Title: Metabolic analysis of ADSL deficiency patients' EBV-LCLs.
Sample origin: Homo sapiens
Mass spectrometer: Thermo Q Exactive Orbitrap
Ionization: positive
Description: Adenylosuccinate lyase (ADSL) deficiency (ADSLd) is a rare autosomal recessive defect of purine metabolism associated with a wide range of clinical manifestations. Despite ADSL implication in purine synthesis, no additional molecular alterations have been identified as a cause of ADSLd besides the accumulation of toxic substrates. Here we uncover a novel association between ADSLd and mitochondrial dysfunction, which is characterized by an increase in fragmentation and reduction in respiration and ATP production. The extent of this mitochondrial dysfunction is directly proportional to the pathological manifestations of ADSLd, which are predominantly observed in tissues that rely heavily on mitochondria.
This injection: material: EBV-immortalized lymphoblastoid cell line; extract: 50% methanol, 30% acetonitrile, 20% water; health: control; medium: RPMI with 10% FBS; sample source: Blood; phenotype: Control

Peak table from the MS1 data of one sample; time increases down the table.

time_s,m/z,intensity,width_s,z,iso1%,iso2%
667,185.050,1.7e5,15,-,-,-
668,245.113,8.4e5,15,-,-,-
668,86.096,7.8e5,6,-,-,-
668,140.011,6.4e5,15,-,-,-
668,531.136,4.6e5,20,-,-,-
668,428.179,4.5e5,8,-,-,-
668,560.216,4.1e5,9,-,-,-
668,768.121,2.1e5,10,-,-,-
668,354.179,1.7e5,13,-,-,-
668,606.247,1.5e5,13,-,-,-
669,344.228,4.2e5,20,-,-,-
669,361.090,2.4e5,15,-,-,-
669,183.467,1.9e5,9,-,-,-
669,71.072,1.9e5,11,-,-,-
669,638.192,1.9e5,11,-,-,-
669,91.980,1.7e5,15,-,-,-
669,184.681,1.7e5,13,-,-,-
670,297.588,1.1e6,10,-,-,-
670,81.045,7.5e5,88,-,-,-
670,428.109,7.4e5,11,-,-,-
672,572.187,1.0e6,5,-,-,-
672,102.091,9.2e5,5,-,-,-
672,228.037,9.2e5,16,-,-,-
672,449.088,9.1e5,8,-,-,-
672,308.579,4.5e5,10,-,-,-
672,119.118,3.6e5,9,-,-,-
672,80.973,1.6e5,18,-,-,-
672,336.577,1.6e5,13,-,-,-
673,86.096,4.1e5,8,-,-,-
673,242.126,4.0e5,10,-,-,-
673,183.469,1.8e5,10,-,-,-
674,222.029,8.5e5,18,-,-,-
674,195.088,3.7e5,20,-,-,-
674,196.080,2.5e5,52,-,-,-
674,247.082,1.5e5,18,-,-,-
674,513.139,1.3e5,9,-,-,-
675,184.001,1.0e6,18,-,-,-
675,628.230,9.4e5,9,-,-,-
675,495.120,5.9e5,8,-,-,-
675,433.117,4.2e5,6,-,-,-
